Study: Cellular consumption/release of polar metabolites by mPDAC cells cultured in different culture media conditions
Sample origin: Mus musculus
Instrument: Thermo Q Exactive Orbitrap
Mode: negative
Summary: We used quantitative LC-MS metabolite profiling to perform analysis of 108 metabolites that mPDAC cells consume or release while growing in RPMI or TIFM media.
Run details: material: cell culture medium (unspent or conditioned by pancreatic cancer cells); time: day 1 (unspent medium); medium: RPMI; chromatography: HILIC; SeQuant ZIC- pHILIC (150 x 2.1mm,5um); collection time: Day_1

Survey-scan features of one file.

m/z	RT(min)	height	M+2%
138.021	7.47	1.9e4	-
298.959	7.49	8.7e4	-
94.977	7.49	4.4e4	-
114.935	7.49	3.4e4	-
182.059	7.49	2.5e4	-
189.042	7.49	2.5e4	-
376.937	7.49	1.9e4	-
168.974	7.49	1.9e4	-
192.913	7.51	1.1e5	-
196.905	7.51	9.9e4	-
322.011	7.51	2.5e4	-
253.885	7.51	1.8e4	-
336.901	7.53	9.3e4	22
135.946	7.53	6.3e4	-
433.044	7.53	4.2e4	-
252.094	7.53	3.2e4	-
179.086	7.53	2.3e4	-
275.937	7.53	2.1e4	-
176.896	7.53	1.9e4	-
161.068	7.55	6.7e4	-
274.882	7.55	5.9e4	-
127.949	7.55	4.2e4	-
173.083	7.55	2.9e4	-
474.846	7.55	2.4e4	-
104.004	7.55	2.2e4	-
406.905	7.55	2.2e4	-
94.990	7.55	2.2e4	-
352.860	7.55	2.2e4	-
255.883	7.55	2.0e4	-
160.951	7.55	1.8e4	-
172.993	7.57	9.5e4	-
94.972	7.57	2.8e4	-
172.951	7.57	2.1e4	-
194.898	7.57	1.7e4	-
259.078	7.59	7.6e4	-
86.000	7.59	6.6e4	-
290.896	7.59	4.4e4	-
294.906	7.59	2.5e4	-
420.858	7.59	2.2e4	-
250.038	7.59	1.8e4	-
199.039	7.61	2.0e5	-
166.027	7.61	1.6e5	-
346.959	7.61	4.0e4	-
358.883	7.61	3.9e4	-
339.994	7.61	3.2e4	-
270.113	7.61	2.9e4	-
261.139	7.61	2.6e4	-
365.990	7.61	2.2e4	-
106.004	7.61	1.8e4	-
373.006	7.63	8.9e4	-
263.146	7.63	8.3e4	-
91.031	7.63	3.7e4	-
115.004	7.63	3.3e4	-
336.010	7.63	3.1e4	-
157.125	7.63	2.7e4	-
103.023	7.63	2.5e4	-
553.828	7.63	2.2e4	-
450.983	7.63	1.8e4	-
355.944	7.63	1.7e4	-
76.971	7.65	2.1e5	-
171.068	7.65	1.5e5	-
116.077	7.65	5.7e4	-
170.084	7.65	1.9e4	-
79.157	7.65	1.9e4	-
172.967	7.65	1.8e4	-
162.043	7.67	1.0e5	-
159.067	7.67	4.2e4	-
368.017	7.67	4.1e4	-
291.039	7.67	3.8e4	-
156.066	7.67	2.1e4	-
159.601	7.67	1.8e4	-
423.932	7.67	1.8e4	-
94.978	7.69	7.0e4	-
117.070	7.69	3.7e4	-
292.036	7.69	3.5e4	-
145.057	7.69	2.6e4	-
104.004	7.69	2.0e4	-
138.021	7.69	1.9e4	-
467.145	7.69	1.8e4	-
241.106	7.71	6.9e4	-
212.061	7.71	3.7e4	-
130.052	7.71	2.6e4	-
339.107	7.71	2.4e4	-
215.999	7.71	2.4e4	-
215.058	7.71	2.2e4	-
101.025	7.73	5.6e4	-
116.067	7.73	3.4e4	-
423.072	7.73	2.6e4	-
277.966	7.75	6.5e4	-
458.063	7.75	4.2e4	-
298.093	7.75	3.5e4	-
330.864	7.75	3.2e4	-
84.012	7.75	2.1e4	-
376.894	7.75	2.0e4	-
79.157	7.75	2.0e4	-
204.915	7.75	1.8e4	-
186.079	7.77	8.4e4	-
249.105	7.77	4.3e4	-
208.061	7.77	3.9e4	-
314.933	7.77	2.9e4	-
499.153	7.77	2.8e4	-
128.998	7.77	2.7e4	-
167.059	7.77	2.5e4	-
116.078	7.77	2.2e4	-
227.852	7.77	2.0e4	-
380.086	7.77	1.9e4	-
391.911	7.77	1.9e4	-
252.886	7.79	1.5e5	-
528.055	7.79	6.5e4	-
228.934	7.79	4.9e4	-
137.987	7.79	3.8e4	-
220.938	7.79	3.6e4	-
156.044	7.79	3.5e4	-
124.002	7.79	2.6e4	-
91.023	7.79	2.3e4	-
553.867	7.79	2.3e4	-
156.945	7.79	2.2e4	-
334.157	7.79	2.0e4	-
315.930	7.79	1.9e4	-
338.898	7.79	1.8e4	-
360.891	7.79	1.8e4	-
198.956	7.81	1.3e5	-
166.959	7.81	7.1e4	-
237.952	7.81	4.5e4	-
320.898	7.81	3.8e4	-
414.879	7.81	3.5e4	-
206.951	7.81	2.2e4	-
277.933	7.81	2.0e4	-
288.911	7.81	1.8e4	-
292.893	7.83	6.0e4	-
311.904	7.83	5.7e4	-
194.941	7.83	3.4e4	-
485.137	7.83	2.8e4	-
233.976	7.83	2.6e4	-
142.918	7.83	2.6e4	-
209.936	7.83	2.3e4	-
411.093	7.85	1.2e5	-
234.923	7.85	6.7e4	-
298.916	7.85	6.4e4	-
286.914	7.85	3.9e4	-
200.097	7.85	3.3e4	-
136.937	7.85	1.9e4	-
188.941	7.87	8.2e4	-
362.061	7.87	4.6e4	-
370.872	7.87	4.0e4	-
197.959	7.87	3.9e4	-
312.901	7.87	3.8e4	-
134.974	7.87	3.1e4	-
398.876	7.87	2.9e4	-
335.905	7.87	2.5e4	-
116.036	7.87	2.5e4	-
284.270	7.87	2.4e4	-
297.920	7.87	2.1e4	-
458.842	7.87	2.1e4	-
257.927	7.87	1.9e4	-
489.070	7.87	1.8e4	-
428.840	7.87	1.8e4	-
233.926	7.89	9.2e4	-
122.969	7.89	7.2e4	-
347.025	7.89	4.1e4	-
143.036	7.89	2.8e4	-
134.029	7.89	1.9e4	-
184.969	7.91	4.3e4	-
155.948	7.91	3.4e4	-
199.002	7.91	2.5e4	-
156.007	7.91	2.3e4	-
187.063	7.91	2.1e4	-
143.072	7.91	2.1e4	-
104.004	7.91	2.1e4	-
163.989	7.91	1.7e4	-
355.069	7.93	6.7e4	-
105.003	7.93	4.5e4	-
162.961	7.93	4.0e4	-
172.967	7.93	2.7e4	-
436.861	7.93	1.9e4	-
187.099	7.95	1.8e5	-
288.023	7.95	1.7e5	-
210.933	7.95	8.8e4	-
293.040	7.95	5.5e4	-
120.050	7.95	4.0e4	-
115.004	7.95	3.3e4	-
91.041	7.95	3.3e4	-
90.972	7.95	2.6e4	-
227.131	7.95	2.5e4	-
210.046	7.95	2.2e4	-
523.379	7.95	2.2e4	-
196.129	7.95	1.8e4	-
211.099	7.95	1.7e4	-
140.979	7.97	2.0e4	-
290.020	7.97	1.9e4	-
145.985	7.97	1.7e4	-
94.990	7.99	2.9e4	-
172.002	7.99	2.4e4	-
297.155	7.99	1.9e4	-
416.010	8.01	1.0e5	-
238.110	8.01	2.3e4	-
339.031	8.03	9.9e4	-
118.070	8.03	8.1e4	-
301.128	8.03	7.8e4	-
340.028	8.03	4.6e4	-
